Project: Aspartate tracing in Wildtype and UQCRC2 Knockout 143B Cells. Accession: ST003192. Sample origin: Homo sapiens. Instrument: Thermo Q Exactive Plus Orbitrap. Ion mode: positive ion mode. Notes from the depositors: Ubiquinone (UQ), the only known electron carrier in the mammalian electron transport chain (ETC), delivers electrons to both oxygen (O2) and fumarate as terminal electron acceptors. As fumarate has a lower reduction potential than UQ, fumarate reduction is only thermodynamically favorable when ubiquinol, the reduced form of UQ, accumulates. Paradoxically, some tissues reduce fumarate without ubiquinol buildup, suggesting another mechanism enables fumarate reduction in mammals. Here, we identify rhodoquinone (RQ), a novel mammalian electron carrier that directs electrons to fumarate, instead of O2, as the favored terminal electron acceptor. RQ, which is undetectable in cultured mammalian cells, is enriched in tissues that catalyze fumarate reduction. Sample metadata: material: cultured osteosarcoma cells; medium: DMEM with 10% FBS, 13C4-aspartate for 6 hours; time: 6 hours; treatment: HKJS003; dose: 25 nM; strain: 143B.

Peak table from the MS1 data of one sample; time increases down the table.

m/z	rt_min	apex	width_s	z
156.042	8.83	2.1e5	21	-
286.591	8.83	1.9e5	17	-
76.040	8.83	1.2e5	19	-
572.186	8.86	2.1e5	9	-
172.112	8.88	1.4e5	11	-
263.049	8.90	1.7e5	17	-
153.077	8.90	1.6e5	7	-
148.065	8.93	2.4e5	7	-
171.076	8.93	1.7e5	10	-
81.045	8.93	9.4e4	9	-
85.029	8.95	2.4e5	14	-
131.034	8.95	2.3e5	17	-
149.057	8.97	2.2e5	16	-
378.624	8.97	1.3e5	6	-
298.096	8.97	1.0e5	11	-
353.095	9.00	2.3e5	14	-
351.033	9.00	1.7e5	11	-
387.045	9.02	1.6e5	14	-
317.082	9.02	1.6e5	9	-
111.075	9.02	1.2e5	23	-
118.061	9.04	1.6e5	19	-
133.097	9.04	6.3e4	9	-
346.046	9.07	2.0e5	14	-
250.051	9.07	1.7e5	13	-
114.055	9.07	1.4e5	13	-
284.032	9.07	1.2e5	16	-
337.017	9.07	1.0e5	9	-
331.076	9.07	9.0e4	7	-
246.156	9.07	8.3e4	9	-
147.168	9.07	8.1e4	13	-
303.067	9.09	9.5e4	7	-
93.045	9.09	7.9e4	38	-
129.066	9.09	7.0e4	43	-
373.029	9.09	6.6e4	10	-
75.094	9.09	5.4e4	20	-
108.081	9.09	5.0e4	13	-
188.996	9.09	4.9e4	13	-
139.988	9.12	2.2e5	17	-
340.027	9.12	1.9e5	14	-
190.011	9.12	7.4e4	12	-
327.015	9.12	7.2e4	9	-
550.627	9.12	5.3e4	23	-
417.090	9.12	4.2e4	16	-
187.001	9.14	1.2e5	14	-
91.029	9.14	8.7e4	157	-
230.991	9.14	7.3e4	14	-
755.139	9.14	6.5e4	10	-
178.008	9.14	6.3e4	14	-
141.983	9.14	6.3e4	17	-
124.040	9.14	5.9e4	36	-
791.152	9.14	4.7e4	17	-
109.065	9.14	4.5e4	74	-
150.112	9.14	4.4e4	73	-
235.004	9.14	4.3e4	13	-
122.096	9.14	4.2e4	9	-
197.040	9.14	4.0e4	9	-
174.112	9.14	3.1e4	14	-
74.024	9.17	2.1e5	12	-
120.048	9.17	1.6e5	13	-
271.103	9.17	1.2e5	12	-
323.001	9.17	1.0e5	10	-
137.055	9.17	9.2e4	16	-
285.119	9.17	8.5e4	13	-
561.196	9.17	6.1e4	12	-
289.051	9.17	6.0e4	6	-
293.064	9.17	5.1e4	7	-
221.074	9.17	4.6e4	30	-
185.110	9.19	2.0e5	17	-
243.185	9.19	1.9e5	7	-
519.178	9.19	1.7e5	29	-
133.076	9.19	1.1e5	16	-
76.031	9.19	9.7e4	12	-
428.179	9.19	5.2e4	10	-
116.962	9.19	4.4e4	9	-
455.075	9.19	4.3e4	9	-
132.077	9.21	2.4e5	16	-
101.071	9.21	9.2e4	46	-
90.055	9.21	8.6e4	27	-
231.988	9.21	5.7e4	17	-
249.998	9.21	5.1e4	10	-
639.071	9.21	4.2e4	9	-
519.126	9.24	1.5e5	16	-
741.124	9.24	7.2e4	7	-
200.143	9.24	5.2e4	280	-
249.107	9.24	5.1e4	17	-
308.072	9.24	4.3e4	23	-
206.154	9.24	4.0e4	68	-
99.056	9.24	3.8e4	49	-
149.081	9.24	3.7e4	19	-
257.153	9.24	3.7e4	13	-
149.020	9.24	3.7e4	13	-
420.331	9.24	3.3e4	9	-
114.066	9.26	1.9e5	17	-
423.130	9.26	1.2e5	14	-
310.112	9.26	8.1e4	12	-
136.048	9.26	7.0e4	19	-
841.103	9.26	6.4e4	12	-
292.102	9.26	5.3e4	13	-
757.087	9.26	5.2e4	14	-
186.149	9.26	4.1e4	73	-
198.127	9.26	4.0e4	13	-
248.123	9.26	3.8e4	10	-
483.045	9.26	3.6e4	7	-
290.020	9.29	2.2e5	16	-
194.032	9.29	1.2e5	14	-
819.123	9.29	1.1e5	13	-
213.040	9.29	8.8e4	12	-
171.145	9.29	8.6e4	7	-
315.058	9.29	7.3e4	17	-
616.044	9.29	6.9e4	12	-
422.035	9.29	6.8e4	15	-
237.996	9.29	4.7e4	6	-
215.127	9.29	4.7e4	214	-
311.090	9.29	3.8e4	9	-
405.009	9.31	1.8e5	16	-
212.085	9.31	1.6e5	73	-
611.099	9.31	1.3e5	27	-
168.065	9.31	1.2e5	15	-
324.058	9.31	1.2e5	16	-
234.025	9.31	1.1e5	17	-
445.060	9.31	8.0e4	13	-
195.016	9.31	7.5e4	14	-
97.029	9.31	5.4e4	38	-
223.096	9.31	4.8e4	16	-
282.279	9.31	3.5e4	7	-
112.051	9.33	8.0e4	23	-
615.153	9.33	7.6e4	19	-
653.145	9.33	6.8e4	17	-
205.082	9.33	6.5e4	23	-
275.038	9.33	5.4e4	14	-
121.101	9.33	4.0e4	38	-
516.425	9.33	3.8e4	38	-
195.138	9.33	3.7e4	9	-
90.018	9.33	3.4e4	15	-
630.071	9.36	2.2e5	19	1
456.200	9.36	9.1e4	16	-
126.055	9.36	8.9e4	25	-
426.990	9.36	4.3e4	17	-
283.190	9.36	4.1e4	6	-
169.072	9.38	8.9e4	15	-
212.080	9.38	6.4e4	28	-
259.092	9.38	4.3e4	12	-
183.095	9.38	3.9e4	89	-
652.050	9.38	3.7e4	13	-
105.045	9.38	3.7e4	38	-
181.059	9.38	3.5e4	28	-
260.052	9.41	7.5e4	13	-
157.097	9.41	5.5e4	48	-
388.181	9.41	5.3e4	15	-
216.123	9.41	3.2e4	20	-
262.103	9.43	9.6e4	23	-
198.149	9.43	3.6e4	52	-
188.107	9.43	3.6e4	58	-
158.986	9.46	6.5e4	19	-
442.185	9.46	5.0e4	12	-
191.066	9.46	4.7e4	12	-
117.960	9.46	4.6e4	29	-
258.662	9.46	4.1e4	20	-
286.958	9.46	3.9e4	22	-
173.081	9.46	3.5e4	15	-
133.105	9.46	3.4e4	12	-
165.102	9.46	3.0e4	28	-
214.969	9.48	9.4e4	13	-
303.177	9.48	4.3e4	23	-
429.278	9.48	3.5e4	19	-
213.123	9.48	2.7e4	10	-
156.990	9.50	1.3e5	28	-
271.143	9.50	1.3e5	15	-
255.064	9.50	8.7e4	13	-
259.128	9.50	7.2e4	13	-
275.171	9.50	6.9e4	12	-
176.961	9.50	6.4e4	12	-
235.111	9.50	5.7e4	15	-
234.001	9.50	5.7e4	10	-
352.054	9.50	4.1e4	7	-
213.184	9.50	3.5e4	38	-
84.012	9.50	3.4e4	16	-
127.075	9.50	3.2e4	7	-
213.148	9.50	2.8e4	17	-
169.058	9.50	2.8e4	9	-
393.296	9.50	2.5e4	12	-
241.031	9.53	1.5e5	15	-
299.121	9.53	1.2e5	10	-
124.041	9.53	1.0e5	22	-
262.150	9.53	1.0e5	12	-
365.104	9.53	7.2e4	32	-
116.962	9.53	4.1e4	22	-
204.123	9.53	3.7e4	47	-
82.014	9.55	2.0e5	31	-
115.964	9.55	1.3e5	26	-
204.134	9.55	9.5e4	13	-
164.067	9.55	9.1e4	25	-
261.155	9.55	7.3e4	9	-
157.988	9.55	6.3e4	38	-
171.157	9.55	5.9e4	15	-
331.076	9.55	5.4e4	15	-
289.161	9.55	5.2e4	9	-
330.061	9.55	4.7e4	10	-
264.195	9.55	3.2e4	13	-
110.097	9.55	3.1e4	26	-
187.071	9.58	1.3e5	15	-
187.107	9.58	3.4e4	13	-
450.017	9.58	3.3e4	7	-
103.087	9.58	2.5e4	12	-
243.185	9.60	1.8e5	10	-
183.185	9.60	1.1e5	9	-
88.079	9.60	5.8e4	15	-
236.957	9.60	4.1e4	22	-
295.226	9.60	3.9e4	49	-
125.096	9.60	3.6e4	32	-
178.086	9.60	3.4e4	12	-
137.025	9.60	2.9e4	26	-
142.948	9.63	1.3e5	9	-
235.092	9.63	8.3e4	19	-
253.008	9.63	7.3e4	13	-
304.190	9.63	3.4e4	23	-
263.123	9.65	6.1e4	12	-
278.909	9.65	5.6e4	6	-
338.076	9.67	2.1e5	13	-
358.875	9.67	1.1e5	25	-
177.091	9.67	3.6e4	38	-
293.907	9.67	3.4e4	13	-
204.138	9.67	3.4e4	26	-
274.216	9.67	3.2e4	16	-
173.165	9.67	2.8e4	17	-
118.123	9.67	2.6e4	16	-
414.883	9.70	2.2e5	28	-
215.158	9.70	1.0e5	96	-
256.927	9.70	1.0e5	28	-
357.933	9.70	9.8e4	31	-
501.948	9.70	5.8e4	9	-
284.294	9.70	5.3e4	71	-
177.127	9.70	4.0e4	73	-
227.154	9.70	3.6e4	23	-
263.081	9.72	1.2e5	26	-
476.826	9.72	7.0e4	17	-
209.059	9.72	5.0e4	17	-
460.823	9.72	4.7e4	15	-
134.060	9.72	3.6e4	49	-
324.058	9.72	3.4e4	10	-
199.170	9.72	3.4e4	23	-
143.118	9.72	3.2e4	15	-
364.226	9.72	3.1e4	19	-
201.123	9.72	3.0e4	15	-
281.247	9.72	3.0e4	36	-
195.138	9.75	4.5e4	73	-
251.185	9.75	3.3e4	10	-
127.075	9.75	2.9e4	16	-
461.917	9.77	1.0e5	17	-
654.769	9.77	5.4e4	16	-
578.774	9.77	4.4e4	16	-
90.018	9.77	4.0e4	117	-
658.740	9.77	3.4e4	7	-
415.884	9.77	3.2e4	16	-
141.102	9.77	3.1e4	25	-
109.029	9.79	9.1e4	17	-
638.926	9.79	8.5e4	13	-
618.197	9.79	6.7e4	25	-
290.145	9.79	5.9e4	17	-
454.815	9.79	5.1e4	16	-
221.076	9.79	5.0e4	6	-
396.860	9.79	4.9e4	25	-
262.073	9.79	4.5e4	10	-
111.081	9.79	3.2e4	23	-
248.076	9.79	3.2e4	9	-
694.846	9.79	3.1e4	7	-
248.087	9.79	3.0e4	12	-
335.073	9.82	2.0e5	15	-
267.064	9.82	7.2e4	13	-
262.139	9.82	5.5e4	17	-
433.886	9.82	4.5e4	10	-
306.094	9.82	3.4e4	9	-
283.190	9.82	3.1e4	19	-
133.105	9.82	3.0e4	10	-
164.115	9.82	2.5e4	13	-
134.027	9.84	2.0e5	16	-
245.056	9.84	1.4e5	20	-
376.970	9.84	1.4e5	16	-
280.989	9.84	1.1e5	16	-
556.793	9.84	7.5e4	16	-
283.018	9.84	4.7e4	25	-
155.070	9.84	4.1e4	57	-
474.947	9.84	4.1e4	13	-
264.195	9.84	3.1e4	6	-
233.914	9.87	2.8e4	13	-
243.026	9.89	7.4e4	17	-
184.048	9.89	7.1e4	16	-
378.966	9.89	5.8e4	20	-
320.020	9.89	3.8e4	12	-
304.161	9.92	5.7e4	20	-
171.005	9.92	5.0e4	13	-
618.322	9.92	4.9e4	28	-
268.139	9.92	3.9e4	64	-
123.117	9.92	3.2e4	38	-
174.149	9.92	2.8e4	19	-
118.123	9.92	2.3e4	10	-
144.102	9.94	4.5e4	55	-
184.133	9.94	3.8e4	32	-
316.894	9.94	2.8e4	12	-
213.123	9.94	2.5e4	12	-
725.924	9.96	7.4e4	16	-
88.079	9.96	6.4e4	17	-
126.128	9.96	3.7e4	47	-
165.102	9.96	2.3e4	9	-
276.155	9.99	9.1e4	12	-
436.865	9.99	5.4e4	49	-
205.154	9.99	5.0e4	15	-
529.985	10.01	9.2e4	33	-
273.036	10.01	6.3e4	15	-
503.891	10.01	3.3e4	9	-
214.180	10.01	3.2e4	51	-
308.109	10.01	3.1e4	7	-
545.958	10.01	2.7e4	9	-
184.066	10.04	7.0e4	15	-
567.969	10.04	5.6e4	19	-
570.998	10.04	4.3e4	15	-
308.279	10.04	4.1e4	179	-
553.059	10.04	3.6e4	16	-
308.072	10.04	3.6e4	33	-
292.102	10.04	3.1e4	13	-
185.117	10.04	2.9e4	17	-
150.055	10.04	2.6e4	9	-
529.969	10.06	2.0e5	17	1
205.082	10.06	1.5e5	13	-
243.185	10.06	1.1e5	10	-
627.948	10.06	8.4e4	20	-
184.065	10.06	7.4e4	35	-
212.109	10.06	6.6e4	42	-
693.010	10.06	5.9e4	12	-
301.016	10.06	5.2e4	17	-
325.143	10.06	4.0e4	51	-
280.096	10.06	3.7e4	22	-
203.052	10.06	3.4e4	12	-
92.058	10.06	3.3e4	9	-
171.100	10.09	5.5e4	61	-
423.925	10.09	5.3e4	10	-
173.156	10.09	3.4e4	47	-
225.185	10.09	2.9e4	9	-
418.379	10.09	2.9e4	7	-
402.321	10.09	2.5e4	9	-
207.998	10.11	2.3e5	15	-
212.105	10.11	1.1e5	162	-
617.821	10.11	6.7e4	51	-
244.066	10.11	5.6e4	13	-
151.112	10.11	4.1e4	55	-
127.075	10.11	3.9e4	13	-
162.022	10.11	3.4e4	38	-
388.253	10.11	3.4e4	16	-
125.060	10.11	3.3e4	33	-
105.045	10.11	3.1e4	31	-
139.086	10.11	3.1e4	32	-
147.055	10.11	2.7e4	12	-
164.070	10.11	2.5e4	13	-
101.108	10.11	2.4e4	19	-
584.088	10.13	2.1e5	19	-
343.959	10.13	6.6e4	13	-
263.993	10.13	4.0e4	9	-
129.139	10.13	3.5e4	15	-
403.938	10.13	3.4e4	12	-
148.076	10.13	2.6e4	10	-
97.029	10.16	9.8e4	17	-
398.993	10.16	4.6e4	13	-
567.061	10.16	4.0e4	15	-
141.138	10.16	3.5e4	29	-
135.117	10.16	3.2e4	57	-
422.035	10.18	1.6e5	19	-
408.019	10.18	1.1e5	16	-
229.980	10.18	3.4e4	10	-
207.138	10.18	3.3e4	28	-
137.025	10.18	2.9e4	22	-
589.043	10.21	1.1e5	19	-
124.041	10.21	6.6e4	38	-
585.091	10.21	6.4e4	10	-
295.143	10.21	4.2e4	9	-
612.119	10.21	3.8e4	10	-
587.097	10.21	2.7e4	7	-
174.149	10.21	2.4e4	7	-
397.164	10.23	2.0e5	29	-
176.037	10.23	5.3e4	15	-
111.075	10.23	4.3e4	23	-
298.096	10.23	4.3e4	35	-
199.096	10.23	4.1e4	52	-
98.060	10.23	3.2e4	80	-
170.092	10.23	3.0e4	13	-
116.962	10.23	2.9e4	12	-
111.081	10.23	2.9e4	15	-
197.153	10.23	2.2e4	13	-
426.990	10.25	7.1e4	16	-
216.123	10.25	4.3e4	77	-
282.279	10.25	3.6e4	54	-
198.112	10.25	3.4e4	15	-
191.066	10.28	1.9e5	17	-
144.048	10.28	1.5e5	50	-
303.047	10.28	4.2e4	13	-
195.080	10.28	3.4e4	9	-
211.133	10.28	2.8e4	38	-
364.064	10.30	6.8e4	16	-
171.157	10.30	5.7e4	17	-
177.091	10.30	2.9e4	12	-
283.190	10.30	2.7e4	16	-
